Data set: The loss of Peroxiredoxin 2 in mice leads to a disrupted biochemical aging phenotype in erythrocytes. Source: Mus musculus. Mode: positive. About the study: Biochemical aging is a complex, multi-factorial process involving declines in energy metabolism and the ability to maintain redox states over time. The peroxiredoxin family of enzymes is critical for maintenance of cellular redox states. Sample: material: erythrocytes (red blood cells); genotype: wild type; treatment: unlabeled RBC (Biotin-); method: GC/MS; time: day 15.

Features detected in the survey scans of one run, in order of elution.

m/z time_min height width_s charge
315.1 13.23 6.4e4 2 -
72.1 13.25 1.0e5 3 -
282.0 13.25 7.1e4 3 -
282.3 13.25 9.6e4 2 -
221.2 13.26 9.3e4 2 -
267.1 13.26 6.7e4 1 -
342.2 13.26 6.8e4 1 -
74.1 13.27 9.0e4 4 -
341.2 13.27 1.1e5 3 -
205.5 13.28 6.7e4 7 -
340.6 13.29 6.1e4 2 -
325.1 13.29 6.1e4 2 -
146.8 13.30 2.0e5 1 -
265.2 13.31 6.5e4 3 -
204.8 13.33 7.5e4 4 -
177.1 13.33 7.3e4 1 -
129.1 13.33 7.1e4 4 -
77.0 13.33 7.5e4 5 -
206.0 13.34 1.2e5 2 -
221.2 13.34 7.6e4 1 -
311.0 13.35 6.0e4 4 -
93.0 13.35 7.9e4 2 -
253.0 13.35 6.2e4 1 -
146.5 13.36 8.1e4 3 -
57.1 13.36 6.8e4 1 -
133.1 13.37 1.0e5 2 -
548.3 13.37 7.2e4 2 -
222.0 13.37 6.5e4 2 -
72.4 13.37 2.3e5 2 -
96.1 13.37 1.1e5 3 -
273.2 13.37 1.0e5 1 -
186.3 13.37 6.1e4 2 -
131.9 13.37 8.5e4 2 -
156.2 13.37 7.7e4 1 -
327.1 13.37 7.1e4 2 -
355.6 13.38 6.6e4 2 -
358.9 13.38 6.6e4 1 -
341.1 13.39 1.0e5 5 -
93.2 13.40 6.7e4 1 -
253.1 13.40 6.0e4 2 -
311.3 13.40 1.3e5 4 -
95.1 13.40 6.9e4 2 -
131.1 13.41 9.6e4 1 -
117.0 13.41 7.3e4 2 -
341.5 13.41 7.1e4 1 -
192.1 13.42 6.2e4 1 -
77.1 13.43 9.0e4 2 -
71.2 13.43 6.5e4 1 -
325.1 13.44 9.4e4 2 -
133.2 13.44 8.2e4 2 -
341.1 13.44 1.7e5 2 1
93.2 13.44 7.7e4 2 -
429.2 13.45 6.3e4 1 -
191.1 13.45 1.3e5 4 -
283.1 13.45 1.2e5 1 -
132.2 13.45 6.8e4 3 -
193.2 13.46 8.3e4 4 -
267.0 13.46 7.8e4 2 -
148.1 13.46 1.4e5 3 -
96.0 13.46 1.3e5 2 -
74.1 13.46 1.2e5 3 -
69.2 13.46 7.3e4 1 -
65.9 13.46 6.5e4 2 -
280.8 13.47 1.6e5 1 -
119.1 13.47 6.8e4 2 -
311.1 13.49 6.8e4 5 -
205.4 13.49 7.5e4 3 -
204.4 13.49 6.8e4 1 -
355.2 13.50 6.6e4 1 -
96.0 13.50 1.4e5 1 -
249.3 13.50 9.0e4 2 -
324.9 13.51 6.5e4 2 -
146.6 13.52 9.3e4 2 -
57.2 13.52 6.1e4 3 -
282.6 13.52 6.5e4 3 -
131.2 13.54 6.0e4 1 -
146.5 13.55 1.2e5 1 -
311.6 13.55 6.0e4 1 -
74.1 13.55 1.4e5 5 -
340.7 13.57 8.9e4 5 -
135.3 13.57 6.1e4 3 -
280.2 13.58 6.3e4 3 -
206.1 13.60 1.2e5 2 -
311.4 13.60 6.0e4 1 -
221.2 13.60 1.4e5 2 -
355.1 13.60 1.0e5 2 -
299.2 13.60 8.3e4 2 -
283.1 13.60 9.2e4 3 -
327.0 13.60 7.2e4 2 -
205.2 13.61 7.3e4 3 -
203.2 13.62 1.5e5 1 -
69.1 13.62 6.5e4 3 -
72.4 13.62 1.0e5 1 -
148.1 13.62 9.1e4 3 -
149.1 13.62 8.7e4 1 -
133.4 13.63 6.1e4 1 -
282.9 13.63 6.1e4 2 -
280.8 13.63 1.5e5 2 -
96.0 13.65 9.5e4 6 -
206.2 13.65 1.4e5 3 -
